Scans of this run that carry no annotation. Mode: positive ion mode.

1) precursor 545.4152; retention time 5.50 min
m/z|relative abundance
543.3286|100
390.7142|78
138.0595|76
188.9671|71
213.1188|68
302.2358|68
526.9934|68
251.1993|66
180.1940|64
307.1757|63
357.1310|62
488.3481|61
237.1601|59
337.2169|59
525.3225|59
417.3074|58
425.3465|58
469.3315|58
525.3397|58
184.1343|57
339.1712|57
125.0972|55

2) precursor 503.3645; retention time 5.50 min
m/z|relative abundance
465.3090|100
501.3064|89
295.2533|82
211.1276|77
304.1174|73
442.3032|72
163.1108|70
204.9933|70
500.3791|69
279.1938|65
501.2650|65
327.2058|63
457.9162|63
247.1813|62
259.0185|62
317.1542|62
345.1938|61
347.2082|61
135.0017|59
343.0342|59
245.1860|58
275.1549|58

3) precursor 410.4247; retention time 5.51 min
m/z|relative abundance
255.1158|100
173.0819|98
284.1364|93
349.6967|88
239.0883|87
347.2003|87
99.0804|85
111.0830|85
243.1395|85
239.0237|82
277.0692|82
165.1655|77
199.1486|75
251.1106|70
338.3427|70
177.1109|68
293.1365|68
367.1663|68
367.3617|68
391.2803|68
193.1147|67
210.1856|67

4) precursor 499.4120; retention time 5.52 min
m/z|relative abundance
141.0943|100
261.1813|90
488.7829|90
339.2770|80
173.0766|78
227.0429|76
479.2035|76
197.1288|75
293.2081|75
485.2124|75
497.2643|69
419.2930|66
227.1209|64
479.3298|64
479.8092|64
365.0149|58
481.1877|58
132.0557|56
497.1561|56
398.9744|54
409.1471|54
480.3063|54

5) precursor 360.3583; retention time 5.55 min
m/z|relative abundance
122.9712|100
343.2133|97
291.1220|86
328.1194|86
146.9571|83
358.2827|83
232.9304|81
342.1843|81
283.1469|78
213.2283|76
214.0806|74
204.0788|72
315.2631|69
330.6730|69
343.2650|67
217.1442|66
306.8535|66
132.1011|64
129.0516|62
269.0349|62
197.1115|60
230.0780|60

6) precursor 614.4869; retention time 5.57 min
m/z|relative abundance
282.2776|100
300.2885|78
283.2818|57
252.2710|34
611.8472|23
337.1086|21
417.2000|21
264.2726|20
125.0900|19
542.3653|19
125.1056|19
218.0914|19
241.1353|19
280.2278|19
168.1091|18
542.2541|18
265.2682|18
447.2666|17
139.1108|16
209.9774|16
457.2120|16
211.0660|16

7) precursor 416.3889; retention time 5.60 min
m/z|relative abundance
323.1860|100
263.1567|98
367.3571|83
346.3036|77
179.9748|75
117.0659|72
411.2432|71
135.0778|69
317.2176|69
109.1098|68
131.0901|63
263.0792|63
381.2987|63
278.2266|60
375.0562|60
261.1075|57
405.1998|57
313.9545|55
400.2356|55
357.2472|54
373.1432|54
175.1433|52

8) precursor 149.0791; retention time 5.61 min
m/z|relative abundance
147.0886|100
132.0718|79
110.9720|49
105.0329|48
127.9737|47
132.0878|44
133.0755|44
135.1034|36
105.0532|34
123.9601|33
110.0077|31
131.0561|29
145.0820|29
130.0306|22
142.0300|12
130.0056|8

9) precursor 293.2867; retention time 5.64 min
m/z|relative abundance
160.1325|100
161.0912|39
195.1000|39
273.2104|39
180.1163|39
223.1277|37
249.0807|37
277.2250|37
151.0386|35
259.0851|30
284.9288|30
261.1075|29
163.1106|25
217.1731|23
217.2728|11
141.0780|9
239.1684|4

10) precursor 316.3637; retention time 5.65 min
m/z|relative abundance
296.2971|100
149.0634|94
281.0556|56
209.1132|54
91.0531|52
105.0316|49
299.1506|46
120.0781|45
137.1350|45
163.0421|45
192.0131|45
287.0358|45
124.1530|44
259.1754|44
153.1272|40
225.0624|40
105.9526|39
178.1296|39
314.3111|39
225.1669|37
269.0229|36
161.1292|32

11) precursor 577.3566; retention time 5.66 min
m/z|relative abundance
311.1251|100
312.1302|46
142.9446|37
259.1786|24
371.2379|24
459.1989|23
106.0653|22
186.1408|21
391.2768|20
350.2183|20
359.2099|20
427.3434|20
221.2749|18
227.1272|18
419.2447|18
523.2810|18
188.1308|18
109.1016|18
346.1002|18
313.1337|17
349.1966|17
561.3617|17

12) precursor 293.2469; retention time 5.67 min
m/z|relative abundance
160.1328|100
184.8398|58
247.1437|56
235.1630|54
159.1146|50
95.0283|49
211.1073|47
148.1180|43
277.2087|41
237.1324|39
253.1080|37
291.1877|37
291.2828|32
279.1638|24

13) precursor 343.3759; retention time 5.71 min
m/z|relative abundance
282.2783|100
326.3056|62
255.2328|35
283.2776|29
282.3448|17
327.3021|15
282.2278|14
303.1843|14
256.1883|14
327.8899|13
341.2670|12
275.1877|12
298.8786|12
328.2323|12
341.2218|12
109.0995|11
192.8799|11
217.1438|11
253.0255|11
291.2216|11
292.2651|11
325.2615|11

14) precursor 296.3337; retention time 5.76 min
m/z|relative abundance
245.2294|100
294.2144|84
150.1326|83
281.2523|78
82.9727|76
257.2433|76
277.2184|72
226.2581|69
197.1513|64
212.9764|62
254.2013|62
236.2016|60
290.8005|59
160.1303|50
272.0866|36
280.3019|19

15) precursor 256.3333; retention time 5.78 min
m/z|relative abundance
221.1888|100
227.1509|90
124.1351|80
125.0904|77
193.1922|77
136.1206|72
173.1526|72
226.1472|67
167.0816|56
203.1763|52
165.1221|43
204.1818|38
225.7553|23

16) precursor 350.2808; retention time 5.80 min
m/z|relative abundance
140.0377|100
210.1109|27
262.1538|27
225.0863|23
141.0403|21
289.1503|20
330.1751|20
181.0793|19
348.1428|18
142.0371|17
279.2169|16
193.0845|16
195.0946|16
125.0949|15
268.2531|12
254.7951|10
306.7781|7
289.7022|6
157.0279|4

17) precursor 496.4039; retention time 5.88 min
m/z|relative abundance
184.0721|100
177.1108|24
494.3288|23
131.0012|18
286.0651|15
395.2090|15
305.0511|14
199.0923|14
478.3584|14
373.1813|13
438.9854|13
313.1930|12
104.0701|12
219.1128|12
125.0079|12
231.1212|11
238.1168|11
331.1770|11
365.2391|11
451.2917|11
494.4262|11
381.3450|11

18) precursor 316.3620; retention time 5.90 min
m/z|relative abundance
298.3102|100
280.3000|29
281.3122|24
299.3156|24
299.3400|23
262.1116|21
211.1562|21
296.2917|20
299.3286|20
185.1508|17
93.0981|17
296.3207|16
184.1394|16
163.1080|15
194.1948|14
105.0306|14
109.1015|14
234.1384|14
300.3148|14
227.0789|13
297.2914|12
268.3036|11

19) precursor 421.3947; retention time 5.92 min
m/z|relative abundance
410.6987|100
347.1597|91
282.2846|89
219.1426|88
289.1536|88
243.1645|84
349.2058|84
176.0268|82
275.0128|82
366.1758|82
213.1506|77
324.7049|77
399.2132|75
203.1339|71
290.0578|71
359.2433|71
357.1269|68
403.2793|68
414.1461|68
419.2455|66
291.2487|64
321.2749|64

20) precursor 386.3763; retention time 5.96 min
m/z|relative abundance
384.2104|100
117.8767|96
173.1366|93
269.2518|91
319.1589|89
329.1264|89
345.4221|88
143.0775|86
230.9637|86
255.2218|86
246.1492|84
345.1744|74
233.8671|72
353.2443|72
195.0969|68
223.8722|63
281.0416|61
338.3388|60
383.7268|60
153.0259|56
211.0923|56
213.0282|56

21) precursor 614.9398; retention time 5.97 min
m/z|relative abundance
227.1955|100
611.5822|67
177.1097|64
133.0843|58
168.1016|48
611.3450|48
95.0494|42
225.2410|42
228.2049|42
287.1700|42
401.2205|42
338.2949|41
211.7636|40
612.6851|40
269.1430|39
408.1810|39
539.1820|38
603.8797|38
520.2930|37
489.2751|36
227.1295|36
344.2728|36

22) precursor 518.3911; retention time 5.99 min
m/z|relative abundance
370.3202|100
100.9991|69
251.0032|65
380.1992|64
483.3069|64
515.2827|64
359.0356|56
227.1267|53
456.2175|53
459.2396|53
481.1480|53
349.1904|52
401.3108|52
252.1490|51
393.2270|51
195.0970|49
267.2691|49
479.2553|49
516.3508|49
308.2851|48
515.3660|48
104.1107|47

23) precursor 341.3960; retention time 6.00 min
m/z|relative abundance
325.2371|100
240.0553|76
163.0291|71
187.1055|64
197.1035|64
339.2740|64
236.9879|63
228.1806|58
283.2479|56
296.2913|54
150.0226|51
319.1732|51
303.0452|50
281.1651|49
294.2856|49
305.2422|47
339.3354|47
290.1590|45
339.2117|42
224.0539|40
327.0790|38
282.2741|33

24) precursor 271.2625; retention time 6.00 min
m/z|relative abundance
253.2144|100
235.2041|87
113.0972|45
263.1822|45
218.1964|44
153.1417|41
160.1301|39
192.0733|39
186.1376|36
215.7820|34
264.0740|34
269.1660|33
109.0972|32
187.1599|31
219.0067|31
151.0799|30
217.1875|27
119.0616|26
199.1568|19
178.8178|18
269.2084|18
217.1288|9

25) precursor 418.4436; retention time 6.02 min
m/z|relative abundance
356.3513|100
237.0860|82
416.2933|71
314.1588|70
331.6588|70
299.2292|66
283.2413|58
233.1861|56
232.0721|55
153.0481|54
273.1411|54
374.1854|54
379.1562|54
416.2258|54
198.1331|51
289.2107|51
319.2338|51
90.9941|50
164.0369|50
288.0375|50
312.3202|50
416.1771|50

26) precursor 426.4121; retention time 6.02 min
m/z|relative abundance
257.8821|100
393.2863|97
424.3357|91
297.1433|85
401.2432|84
417.8921|81
380.2304|79
227.1297|74
410.1619|68
145.0530|66
424.2176|65
239.0882|60
365.1782|60
375.6573|60
296.2897|57
237.0922|53
337.2381|53
115.0398|47
111.0389|44
193.1146|44
360.9048|44
411.1701|43

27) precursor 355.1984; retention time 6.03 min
m/z|relative abundance
313.1827|100
314.1763|44
331.1938|41
331.3002|36
293.1262|25
296.2076|25
322.2527|25
270.9092|24
297.2896|24
297.3218|24
336.0552|24
287.1264|23
313.2858|23
343.3322|23
172.1197|22
245.2199|22
321.3138|22
269.2478|20
291.9009|20
302.7268|20
324.2887|20
197.1148|20

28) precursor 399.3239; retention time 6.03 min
m/z|relative abundance
296.2881|100
378.2037|42
297.2986|39
346.6960|32
376.2402|32
355.1474|32
199.1429|31
175.1169|30
324.1884|29
366.7011|26
397.2567|26
311.1713|26
203.7724|24
297.1434|24
299.1640|23
360.1492|23
289.0856|23
396.7355|23
284.8950|22
200.0595|22
178.1213|21
320.6935|21

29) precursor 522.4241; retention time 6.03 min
m/z|relative abundance
184.0723|100
520.3316|33
185.0741|29
124.9985|22
84.8704|19
519.3109|19
77.9974|17
317.1927|17
281.2145|17
281.1453|16
340.2857|16
377.1904|14
227.1059|14
116.0946|14
155.0960|13
193.1257|13
201.1559|13
461.2646|13
370.3381|12
339.2930|12
419.2685|12
507.4636|12

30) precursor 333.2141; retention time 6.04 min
m/z|relative abundance
253.2106|100
331.1936|54
255.1570|48
331.6843|46
185.1318|43
285.0966|41
139.1158|37
293.2216|37
279.2032|35
109.1014|34
116.0474|34
331.1010|34
331.3337|34
304.1967|33
254.2138|31
272.2309|31
193.1589|29
293.1944|25
205.1554|24
299.2156|23
251.1453|22
254.1789|19

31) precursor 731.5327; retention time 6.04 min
m/z|relative abundance
355.1566|100
357.1680|40
729.3159|34
729.3801|33
283.1778|29
339.8564|28
309.1875|27
727.4458|26
269.1727|24
421.2145|24
550.3022|24
697.4172|24
729.7697|24
519.4088|24
729.4507|23
728.3860|22
659.4205|22
321.1569|22
372.3323|22
573.7540|21
122.9870|21
311.1327|21

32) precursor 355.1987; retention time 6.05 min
m/z|relative abundance
313.1812|100
331.1986|91
353.2928|75
265.2557|67
296.2933|55
279.2363|50
314.1877|50
157.0475|43
241.9987|43
274.8903|43
245.0546|42
339.3464|41
309.0648|39
289.1802|38
193.1173|37
264.9155|37
332.2005|36
307.1540|36
339.2841|36
133.0867|35
209.1625|35
340.1424|35

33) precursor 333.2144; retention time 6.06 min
m/z|relative abundance
253.2161|100
254.2182|48
318.2105|42
272.8813|36
313.1929|35
265.1423|33
299.7630|33
206.1313|33
331.1819|33
291.1566|32
130.0871|30
265.0160|26
288.0814|23
314.1904|23
254.8518|22
331.1516|21
272.2110|20
315.1825|20
291.2007|14
167.0763|11
256.1338|9
272.8549|8

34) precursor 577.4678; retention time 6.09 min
m/z|relative abundance
423.5082|100
459.2741|90
447.9952|81
335.1868|79
350.1985|79
227.1310|78
574.3442|78
282.2838|76
411.1130|75
171.1209|73
207.0006|73
277.1117|73
292.8566|73
487.2695|73
575.3705|73
175.1034|72
472.1494|72
279.1562|70
134.0456|69
174.1619|67
209.0471|67
210.1131|67

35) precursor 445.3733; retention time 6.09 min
m/z|relative abundance
311.1883|100
227.2014|79
443.1824|79
214.1565|76
365.1434|75
429.2572|75
223.1371|71
282.1735|71
163.1127|70
200.9750|70
256.1939|70
294.2000|70
202.1192|68
383.1576|67
207.0865|65
383.1147|65
443.2718|63
133.1003|60
116.9838|59
239.1894|59
344.1876|59
431.3791|59

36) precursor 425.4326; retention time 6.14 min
m/z|relative abundance
322.3079|100
323.3112|20
161.0025|12
313.2666|11
409.3235|10
97.1092|9
307.2688|9
109.0992|9
185.1288|9
204.0335|9
328.0837|9
365.1347|8
380.2532|8
423.7704|8
212.9409|8
355.1505|8
188.7805|7
278.8936|7
423.2621|7
223.0599|7
217.1140|6
255.1248|6

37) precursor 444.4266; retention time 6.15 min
m/z|relative abundance
225.1214|100
263.0076|94
272.1516|79
280.2279|75
442.2430|75
271.0791|73
407.2123|73
428.3340|70
160.1047|67
285.2540|67
377.4448|67
396.7149|67
109.0285|65
260.7211|65
283.2595|65
365.1392|65
422.9432|65
329.2237|63
316.1190|60
355.2780|60
391.1889|60
425.2916|59

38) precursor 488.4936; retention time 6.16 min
m/z|relative abundance
486.2997|100
486.3781|90
356.7199|58
387.1765|49
465.2104|48
367.1503|47
296.2036|46
277.2177|45
301.2115|44
351.1361|43
366.1443|43
197.1312|42
331.2525|42
424.1842|42
109.0223|41
171.0766|41
173.0108|41
381.1501|41
365.1448|39
338.3459|38
485.2596|38
299.1600|37

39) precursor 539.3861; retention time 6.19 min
m/z|relative abundance
229.1251|100
537.3329|86
318.1637|76
519.3411|71
441.2849|64
123.0794|60
354.2507|59
369.2214|56
337.1424|54
536.3015|54
521.3141|53
121.1004|51
221.1408|51
324.2771|51
524.3265|49
289.1323|48
310.1883|48
386.9492|48
473.1961|48
520.3876|48
532.2765|47
537.5696|47

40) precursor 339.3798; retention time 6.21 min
m/z|relative abundance
337.2408|100
224.9871|96
219.9795|94
337.1988|94
337.1098|92
98.0863|90
251.1322|90
337.7386|89
106.0547|87
214.0954|81
193.1144|75
285.2238|75
337.3693|75
201.1246|73
219.1685|73
295.0096|73
307.2898|73
337.2669|73
151.0064|67
161.1439|67
296.2962|67
322.3058|67

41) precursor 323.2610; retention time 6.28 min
m/z|relative abundance
100.9892|100
308.2749|88
103.0859|84
134.0459|76
261.1813|74
245.2199|72
171.1498|66
248.0233|62
95.0806|59
307.2694|59
115.0869|57
98.9794|55
202.1705|55
321.2354|50
223.0989|47

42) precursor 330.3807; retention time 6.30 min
m/z|relative abundance
312.3240|100
286.1897|28
245.0766|27
212.2391|26
135.1515|26
253.2533|26
111.1166|25
136.1090|25
215.1482|25
213.9560|25
266.9375|25
289.1499|25
313.3307|25
294.3192|24
111.9109|23
261.0430|23
124.9768|23
123.1150|22
270.9845|22
328.3510|22
127.1150|22
313.2776|20

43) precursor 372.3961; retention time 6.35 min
m/z|relative abundance
283.2619|100
284.2679|32
310.3092|25
370.3313|24
361.9415|17
80.0816|15
95.0922|14
311.2204|14
311.2823|14
285.2755|13
366.6858|13
354.3414|13
230.2718|13
186.8362|12
198.9912|12
311.3174|12
283.2962|12
340.7594|11
349.1943|11
268.2657|11
257.1349|11
227.2138|10

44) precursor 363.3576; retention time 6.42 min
m/z|relative abundance
133.0866|100
311.1918|74
177.1154|73
361.2334|73
195.1237|69
320.2120|65
178.1104|60
336.2918|60
213.2256|54
275.2795|54
151.0969|52
169.1973|52
107.0696|51
277.2609|48
361.1388|45
228.1985|44
134.0871|41
113.1394|40
79.9337|34
325.1596|33
332.1551|33
280.1313|31

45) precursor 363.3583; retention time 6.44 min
m/z|relative abundance
133.0843|100
88.9460|62
347.3037|52
239.1219|46
167.1071|45
303.0521|45
361.2233|45
187.1163|43
331.1514|43
227.2016|41
149.0224|40
319.1767|40
257.2401|37
322.2489|37
195.1244|36
305.1482|34
177.1133|30
201.1671|6

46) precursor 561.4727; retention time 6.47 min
m/z|relative abundance
558.6561|100
371.2484|89
558.9800|72
541.3217|69
255.2334|68
353.2310|64
266.8236|59
558.2858|55
559.3229|53
311.7717|51
102.0679|49
465.7373|48
559.4996|48
153.0908|47
398.2192|47
133.0878|46
188.0977|44
483.3069|44
283.2513|43
552.0447|42
345.1931|41
484.3269|41

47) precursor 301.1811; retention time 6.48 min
m/z|relative abundance
247.2371|100
147.1167|69
117.0744|66
244.1085|61
285.1738|61
135.0361|60
279.0967|59
164.0904|58
179.1799|57
245.0761|54
251.7321|54
153.1269|53
172.1147|52
219.1128|52
222.0985|51
264.2617|51
182.1867|49
286.1646|49
299.2774|48
263.2242|47
285.2359|47
97.9919|46

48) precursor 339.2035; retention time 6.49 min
m/z|relative abundance
301.1413|100
242.1474|60
302.1383|56
337.2381|47
299.1673|40
319.1378|40
165.1296|39
241.0925|38
163.0698|37
337.1650|37
142.1104|36
117.8789|35
277.2049|35
112.9956|34
324.3208|32
144.9403|31
221.1886|29
219.2071|28
249.1810|28
300.1767|27
337.1029|26
206.2199|23

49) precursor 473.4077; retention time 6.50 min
m/z|relative abundance
392.1396|100
428.1658|71
235.0740|64
328.9317|63
121.0612|59
259.1364|58
338.1451|57
409.1066|57
471.2760|57
339.1485|53
370.3303|53
471.3806|53
267.2073|51
392.1702|51
399.3002|51
427.2521|51
316.1407|50
332.1519|50
373.2736|50
471.3334|50
227.2017|49
252.1301|47

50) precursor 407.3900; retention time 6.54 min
m/z|relative abundance
239.1436|100
399.7179|82
245.0765|61
377.1826|55
133.0845|54
301.2742|54
341.2372|54
311.2555|51
248.1298|49
290.1863|48
405.2195|48
364.1863|47
373.2582|47
337.2271|46
339.1596|46
383.1543|46
334.7285|45
391.3195|45
405.2524|45
290.1592|40
270.2806|39
294.1322|39

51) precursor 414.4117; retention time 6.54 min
m/z|relative abundance
283.2601|100
412.0981|98
171.0326|94
297.2784|78
284.1631|59
294.1185|58
261.1458|56
142.0772|53
298.2662|53
372.1364|53
122.1013|48
378.3043|48
253.2595|47
311.2836|46
371.1619|45
369.1594|44
95.0902|42
279.2231|42
293.2079|42
400.2910|42
324.2886|41
372.7086|41

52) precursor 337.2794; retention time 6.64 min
m/z|relative abundance
253.1200|100
113.1056|98
209.1192|98
335.2280|94
214.1014|87
285.0157|87
147.0684|85
187.0265|83
335.1616|83
155.1082|77
225.1515|77
145.0337|74
311.9051|70
299.1637|66
179.0680|62
328.3579|62
335.3548|62
318.2423|60
337.2838|60
168.0706|58
290.8951|57
279.1531|55

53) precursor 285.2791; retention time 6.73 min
m/z|relative abundance
116.0837|100
160.0796|87
195.1719|81
99.0466|78
153.1342|70
253.1484|70
139.0077|68
266.2223|67
283.1238|62
239.1002|57
265.1551|55
249.2247|52
134.0871|51
263.1335|51
97.0642|49
184.0392|49
283.1640|49
225.2170|41
241.0212|39
153.0209|38
82.9961|36

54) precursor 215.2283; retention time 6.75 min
m/z|relative abundance
78.9811|100
97.1014|94
213.1907|86
196.7849|81
195.1718|74
175.0244|73
123.1170|63
112.1530|61
143.0274|61
83.0903|58
124.9633|55
148.9033|55
119.0159|53
147.0465|53
180.0305|52

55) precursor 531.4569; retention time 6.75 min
m/z|relative abundance
133.0866|100
403.2363|97
144.0837|96
221.1173|82
127.0407|77
500.5332|77
166.0821|76
399.2797|76
225.7758|74
242.1439|70
285.2708|70
322.1807|70
295.1873|65
102.0678|64
189.0020|64
298.6817|64
322.9134|64
363.8403|64
430.2473|64
462.8508|64
528.3859|64
528.8235|62

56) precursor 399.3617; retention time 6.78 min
m/z|relative abundance
231.0602|100
188.1056|93
185.0448|81
310.2801|75
323.1100|73
383.1613|67
263.1301|66
110.8647|64
344.6935|64
155.9817|63
125.0945|61
323.2065|61
333.7272|61
397.3175|61
380.9285|60
134.9988|57
354.3407|57
397.7222|55
211.1961|54
283.2575|54
360.1030|54
347.3143|49

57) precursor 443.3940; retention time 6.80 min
m/z|relative abundance
177.1207|100
433.3022|85
176.9883|80
206.1134|72
332.0491|70
254.1270|69
366.1929|69
205.0776|68
136.9828|66
279.2420|66
381.2231|66
408.1396|66
409.7816|66
412.3356|66
441.3236|66
304.1607|65
319.9121|65
134.0845|63
338.3011|63
351.7114|63
349.9817|62
381.3552|62

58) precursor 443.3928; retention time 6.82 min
m/z|relative abundance
376.2775|100
384.2758|100
341.7178|96
342.2404|96
441.3067|95
379.2132|91
309.2823|89
428.2881|89
139.0027|87
311.2826|87
338.2758|87
84.9600|85
279.1990|85
159.1917|84
244.8670|82
384.1471|80
406.2925|80
326.2940|78
357.0088|78
387.1877|76
241.1103|75
384.4358|75

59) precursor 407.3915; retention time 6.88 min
m/z|relative abundance
239.1488|100
133.0860|74
405.2732|55
389.3016|39
177.1106|39
232.0838|38
320.2794|37
124.0439|36
385.1661|34
385.7444|33
351.2381|32
240.0086|31
257.1024|31
364.3260|31
140.0348|30
205.1008|29
207.0634|29
365.2003|29
307.1901|24
202.9886|23
309.2287|23
187.1106|20

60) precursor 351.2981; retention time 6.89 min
m/z|relative abundance
309.2012|100
337.7457|72
138.0402|65
348.7512|62
127.1529|61
310.2095|56
203.1276|53
289.1730|52
295.2761|51
333.3021|50
331.2955|49
288.1316|47
289.1459|44
309.3163|43
195.1189|42
92.0295|40
284.8709|40
349.1785|40
235.2140|39
349.2696|39
349.2382|38
242.7636|36

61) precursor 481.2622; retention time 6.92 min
m/z|relative abundance
465.3800|100
450.7835|66
388.9090|59
400.3021|50
479.2442|48
481.2693|48
355.6530|47
230.1173|46
165.0193|45
398.1826|45
293.1357|44
189.0456|43
254.1889|43
245.0822|41
415.1375|41
443.7595|41
479.3459|41
213.0250|40
282.1833|39
475.7797|39
399.0329|38
399.3071|38

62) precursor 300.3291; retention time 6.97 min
m/z|relative abundance
105.9604|100
282.2757|85
221.2238|79
169.1610|74
169.1998|74
298.2485|73
190.0486|71
111.1208|70
96.9916|67
261.1840|67
263.2465|67
298.3401|64
245.2226|61
240.2277|59
225.2170|58
239.2294|56
147.1165|55
264.2484|55
298.2073|53
190.1720|48
283.2643|45
284.2667|39

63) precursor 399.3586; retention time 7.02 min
m/z|relative abundance
311.2922|100
312.2974|43
390.0800|38
396.7241|36
130.0870|33
311.1183|33
124.8299|30
299.2566|30
371.9326|30
127.0072|27
381.1621|27
385.2370|27
269.1397|25
298.0907|25
363.2524|25
241.2129|25
297.1637|25
313.3020|24
397.2790|24
109.1013|23
195.1358|23
339.2643|23

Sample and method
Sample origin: Homo sapiens
Mass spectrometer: maXis
Study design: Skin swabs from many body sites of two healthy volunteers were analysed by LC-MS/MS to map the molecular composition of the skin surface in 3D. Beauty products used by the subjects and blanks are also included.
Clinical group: healthy
Material: skin swab
Method: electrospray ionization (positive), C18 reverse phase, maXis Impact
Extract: ethanol-water (1:1)
Title: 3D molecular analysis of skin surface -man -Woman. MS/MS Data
